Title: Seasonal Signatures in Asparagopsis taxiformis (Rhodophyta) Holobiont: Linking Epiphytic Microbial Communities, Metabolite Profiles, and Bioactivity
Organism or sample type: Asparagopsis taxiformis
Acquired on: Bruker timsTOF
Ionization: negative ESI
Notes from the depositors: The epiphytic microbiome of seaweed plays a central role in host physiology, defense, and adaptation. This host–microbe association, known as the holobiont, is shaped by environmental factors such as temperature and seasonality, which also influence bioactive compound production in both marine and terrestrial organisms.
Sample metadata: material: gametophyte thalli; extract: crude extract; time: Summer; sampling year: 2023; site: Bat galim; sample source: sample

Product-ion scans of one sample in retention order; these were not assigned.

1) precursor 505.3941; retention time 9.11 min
INTENSE (>40%):
505.3947
FAINT (<10%):
301.2167

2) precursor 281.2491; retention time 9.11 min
INTENSE (>40%):
281.2502

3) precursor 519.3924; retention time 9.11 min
INTENSE (>40%):
473.3859

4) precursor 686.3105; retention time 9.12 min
INTENSE (>40%):
126.9046
MODERATE (10-40%):
641.5599

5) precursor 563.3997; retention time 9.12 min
INTENSE (>40%):
229.1815,243.1975
MODERATE (10-40%):
126.9055,230.1850,244.2008,255.2338,563.3970

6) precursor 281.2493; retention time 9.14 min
INTENSE (>40%):
281.2492
FAINT (<10%):
263.2286

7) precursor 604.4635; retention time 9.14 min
INTENSE (>40%):
604.4615
MODERATE (10-40%):
126.9053

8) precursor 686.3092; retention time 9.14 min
INTENSE (>40%):
126.9042,281.2426

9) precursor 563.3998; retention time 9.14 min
INTENSE (>40%):
229.1823,243.1971,563.4014
MODERATE (10-40%):
230.1871,244.1992,255.2359,281.2504,282.2485,319.1941,333.2154

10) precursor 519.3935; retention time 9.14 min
INTENSE (>40%):
473.3888,474.3895
MODERATE (10-40%):
213.1863

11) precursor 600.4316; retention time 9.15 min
INTENSE (>40%):
126.9045,600.4306

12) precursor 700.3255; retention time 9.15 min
INTENSE (>40%):
126.9059,312.2917,641.5752
MODERATE (10-40%):
313.2868,457.2744,476.2719,496.2839,516.2882

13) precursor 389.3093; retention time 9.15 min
INTENSE (>40%):
329.2852

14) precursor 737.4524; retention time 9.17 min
INTENSE (>40%):
737.4536
FAINT (<10%):
126.9056

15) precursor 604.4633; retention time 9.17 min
INTENSE (>40%):
604.4630
MODERATE (10-40%):
126.9050

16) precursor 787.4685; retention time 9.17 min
INTENSE (>40%):
126.9059,787.4693
MODERATE (10-40%):
785.6656

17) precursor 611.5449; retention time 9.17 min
INTENSE (>40%):
281.2493
MODERATE (10-40%):
282.2538

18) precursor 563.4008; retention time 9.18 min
INTENSE (>40%):
229.1823,243.1970,281.2482
MODERATE (10-40%):
126.9030,230.1842,244.1994,255.2343,282.2504,319.1968,333.2141,563.4009
FAINT (<10%):
213.1871,349.2029

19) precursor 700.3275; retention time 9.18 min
INTENSE (>40%):
126.9057,312.2893,313.2944,641.5698
MODERATE (10-40%):
305.0031,477.2777,496.2813,642.5745

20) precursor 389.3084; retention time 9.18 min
INTENSE (>40%):
331.2815

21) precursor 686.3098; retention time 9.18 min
INTENSE (>40%):
126.9054,312.2863,313.2965,641.5692

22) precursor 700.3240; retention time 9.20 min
INTENSE (>40%):
126.9045,312.2933,496.2887
MODERATE (10-40%):
253.0930,313.2934,476.2770,497.2833,516.2889,517.3041,641.5648,641.5767,642.5801

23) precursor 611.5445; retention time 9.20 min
INTENSE (>40%):
281.2494
MODERATE (10-40%):
282.2510
FAINT (<10%):
126.9052,533.3582

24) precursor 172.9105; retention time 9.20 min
INTENSE (>40%):
136.9353

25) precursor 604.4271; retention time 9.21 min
INTENSE (>40%):
126.9051,604.4297
MODERATE (10-40%):
602.4548

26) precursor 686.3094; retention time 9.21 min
INTENSE (>40%):
126.9056,281.2495

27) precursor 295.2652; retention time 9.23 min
INTENSE (>40%):
295.2648
MODERATE (10-40%):
214.8908

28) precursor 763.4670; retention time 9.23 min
INTENSE (>40%):
763.4672
MODERATE (10-40%):
126.9058
FAINT (<10%):
161.1005,329.2861

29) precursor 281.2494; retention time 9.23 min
INTENSE (>40%):
281.2492

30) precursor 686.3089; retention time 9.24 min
INTENSE (>40%):
126.9041,312.2919,641.5656

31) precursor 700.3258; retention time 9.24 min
INTENSE (>40%):
126.9056,312.2913,641.5775
MODERATE (10-40%):
244.9866,313.2935,456.2734,476.2712,496.2871,516.2917,517.2925

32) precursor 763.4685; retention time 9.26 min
INTENSE (>40%):
763.4683
MODERATE (10-40%):
126.9037
FAINT (<10%):
225.0070,394.9868

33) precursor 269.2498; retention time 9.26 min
INTENSE (>40%):
269.2484

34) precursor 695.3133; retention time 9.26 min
INTENSE (>40%):
695.3149

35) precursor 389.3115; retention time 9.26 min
INTENSE (>40%):
329.2943

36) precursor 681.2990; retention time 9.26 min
INTENSE (>40%):
126.9055
MODERATE (10-40%):
681.3002

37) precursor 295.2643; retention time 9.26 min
INTENSE (>40%):
295.2643

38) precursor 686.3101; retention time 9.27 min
INTENSE (>40%):
126.9048,281.2489,312.2935,516.2714

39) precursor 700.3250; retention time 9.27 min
INTENSE (>40%):
126.9056,312.2924,641.5732
MODERATE (10-40%):
264.9939,313.2957,314.2981,476.2764,477.2839,496.2850,516.2808,642.5892

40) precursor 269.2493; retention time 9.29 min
INTENSE (>40%):
269.2493

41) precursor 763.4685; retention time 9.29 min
INTENSE (>40%):
763.4661
MODERATE (10-40%):
126.9048
FAINT (<10%):
161.1024,225.0052

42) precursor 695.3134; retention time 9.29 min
INTENSE (>40%):
126.9049,695.3165

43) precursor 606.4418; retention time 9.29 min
INTENSE (>40%):
606.4406
MODERATE (10-40%):
126.9062,257.2112,604.4564

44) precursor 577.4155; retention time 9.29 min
INTENSE (>40%):
243.1971
MODERATE (10-40%):
244.1984,257.2145,333.2112,577.4075
FAINT (<10%):
258.2153,511.2712,575.4623

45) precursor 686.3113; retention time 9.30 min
INTENSE (>40%):
112.6381,126.9054,642.5684

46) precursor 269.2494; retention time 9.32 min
INTENSE (>40%):
269.2478

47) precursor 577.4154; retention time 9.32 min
INTENSE (>40%):
243.1978,577.4146
MODERATE (10-40%):
126.9071,257.2118,319.1961
FAINT (<10%):
229.1819,270.2549,333.2098

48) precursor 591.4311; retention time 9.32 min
INTENSE (>40%):
257.2118,349.2025,591.4315
MODERATE (10-40%):
126.9043,211.2094,241.2194,255.1971,256.2010,333.2129,334.2122,337.1719

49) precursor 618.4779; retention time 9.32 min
INTENSE (>40%):
363.1863,618.4778
MODERATE (10-40%):
126.9040,364.1918,531.3759,532.3713,601.4535,602.4567,616.4243

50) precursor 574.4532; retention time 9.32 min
INTENSE (>40%):
257.2114,574.4465
MODERATE (10-40%):
242.2236,243.1969,365.1606,405.1152

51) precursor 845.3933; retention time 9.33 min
INTENSE (>40%):
126.9045
MODERATE (10-40%):
843.3980,845.3876
FAINT (<10%):
116.9300,288.7809,763.4693

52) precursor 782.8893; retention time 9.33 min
INTENSE (>40%):
126.9055

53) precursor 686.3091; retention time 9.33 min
INTENSE (>40%):
312.2923,313.3009,496.2829,641.5652,641.5823,642.5731

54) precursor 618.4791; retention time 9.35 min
INTENSE (>40%):
618.4803
MODERATE (10-40%):
126.9054,363.1864,364.1886,531.3737,601.4503,602.4565
FAINT (<10%):
305.2069

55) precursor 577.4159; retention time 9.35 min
INTENSE (>40%):
243.1981,257.2127,349.2073,577.4139
MODERATE (10-40%):
126.9050,229.1791,244.2002,258.2175,269.2495,333.2076,333.2154,335.0882,417.1842

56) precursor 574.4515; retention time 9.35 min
INTENSE (>40%):
126.9058,574.4516
MODERATE (10-40%):
242.7641,243.1956,365.1660,511.2565

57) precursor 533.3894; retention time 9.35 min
INTENSE (>40%):
126.9051,213.1861,473.3866
MODERATE (10-40%):
214.1909,319.1990,474.3871,533.3908

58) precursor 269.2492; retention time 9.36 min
INTENSE (>40%):
269.2495

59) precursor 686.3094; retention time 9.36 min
INTENSE (>40%):
312.2789,312.2930,496.2810,641.5720
MODERATE (10-40%):
639.3549,642.5621

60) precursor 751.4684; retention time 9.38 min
INTENSE (>40%):
126.9055,751.4677

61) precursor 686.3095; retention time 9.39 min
INTENSE (>40%):
126.9043,312.2925,313.2964,641.5739
MODERATE (10-40%):
177.0547

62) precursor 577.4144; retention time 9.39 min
INTENSE (>40%):
243.1970,349.2096,577.4131
MODERATE (10-40%):
126.9059,227.2032,229.1816,241.2184,257.2112,335.1916
FAINT (<10%):
244.2001,533.3506

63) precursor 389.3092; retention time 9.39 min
INTENSE (>40%):
329.2906

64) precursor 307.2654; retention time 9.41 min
INTENSE (>40%):
307.2644

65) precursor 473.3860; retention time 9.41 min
INTENSE (>40%):
473.3862
MODERATE (10-40%):
457.3564

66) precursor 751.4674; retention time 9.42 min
INTENSE (>40%):
126.9055,751.4706
MODERATE (10-40%):
255.2326,282.2740,692.3637

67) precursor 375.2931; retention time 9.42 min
INTENSE (>40%):
359.0012

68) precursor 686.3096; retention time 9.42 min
INTENSE (>40%):
126.9049,284.9956,312.2924,313.2939,436.2644,641.5738

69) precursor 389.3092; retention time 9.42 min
INTENSE (>40%):
329.2881

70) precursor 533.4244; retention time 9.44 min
INTENSE (>40%):
473.3866
MODERATE (10-40%):
126.9050,474.3868,533.4246
FAINT (<10%):
192.0655,475.3859

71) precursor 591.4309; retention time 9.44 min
INTENSE (>40%):
257.2122
MODERATE (10-40%):
126.9054,258.2180,333.2130,591.4305
FAINT (<10%):
116.9290,349.2074

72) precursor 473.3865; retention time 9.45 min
INTENSE (>40%):
473.3869

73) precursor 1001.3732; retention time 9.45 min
INTENSE (>40%):
1001.3734
MODERATE (10-40%):
126.9060,591.4366
FAINT (<10%):
374.2578

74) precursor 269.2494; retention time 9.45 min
INTENSE (>40%):
269.2498
FAINT (<10%):
158.6945

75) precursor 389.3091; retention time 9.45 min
INTENSE (>40%):
126.9051,329.2863

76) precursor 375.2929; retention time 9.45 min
INTENSE (>40%):
299.0457

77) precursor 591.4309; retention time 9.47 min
INTENSE (>40%):
257.2128
MODERATE (10-40%):
126.9050,258.2156,333.2123,591.4323
FAINT (<10%):
112.9846,171.1473,241.2160,243.1973,255.1942,349.2053,350.2104,533.3518,534.3546

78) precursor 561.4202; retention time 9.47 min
INTENSE (>40%):
241.2155,255.2337,319.1950,333.2104,561.4207
MODERATE (10-40%):
256.2386,322.1790

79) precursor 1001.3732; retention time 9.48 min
INTENSE (>40%):
1001.3742
MODERATE (10-40%):
126.9047
FAINT (<10%):
591.4249

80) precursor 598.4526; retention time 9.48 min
INTENSE (>40%):
269.2490,598.4506
MODERATE (10-40%):
126.9037,533.3541,534.3556
FAINT (<10%):
270.2485

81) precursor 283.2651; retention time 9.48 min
INTENSE (>40%):
282.2542,283.2655
MODERATE (10-40%):
283.2368

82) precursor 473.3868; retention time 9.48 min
INTENSE (>40%):
473.3847

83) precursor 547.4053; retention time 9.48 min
INTENSE (>40%):
213.1859,547.4030
MODERATE (10-40%):
214.1907,227.2009,333.2099

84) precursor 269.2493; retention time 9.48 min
INTENSE (>40%):
269.2501

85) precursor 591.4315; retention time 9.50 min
INTENSE (>40%):
591.4318
MODERATE (10-40%):
126.9043,241.2179,257.2127,349.2080
FAINT (<10%):
122.9733,242.2189,243.2000,258.2168,283.2617,331.1937,350.2090,351.1942,533.3524

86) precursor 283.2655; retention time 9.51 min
INTENSE (>40%):
283.2661
FAINT (<10%):
239.0793

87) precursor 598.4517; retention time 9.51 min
INTENSE (>40%):
269.2492,598.4520
MODERATE (10-40%):
270.2547,533.3536
FAINT (<10%):
126.9059,534.3568

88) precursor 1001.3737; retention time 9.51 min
INTENSE (>40%):
1001.3711
MODERATE (10-40%):
126.9052
FAINT (<10%):
234.0245,591.4260,592.4332

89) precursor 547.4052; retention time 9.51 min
INTENSE (>40%):
213.1851,227.2032,547.4018
MODERATE (10-40%):
214.1882,216.8356,319.2013,333.2143,488.3968

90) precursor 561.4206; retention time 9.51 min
INTENSE (>40%):
255.2336,319.1955,561.4220
MODERATE (10-40%):
225.1896,239.2044,333.2123,501.4132

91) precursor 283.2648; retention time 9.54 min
INTENSE (>40%):
283.2644
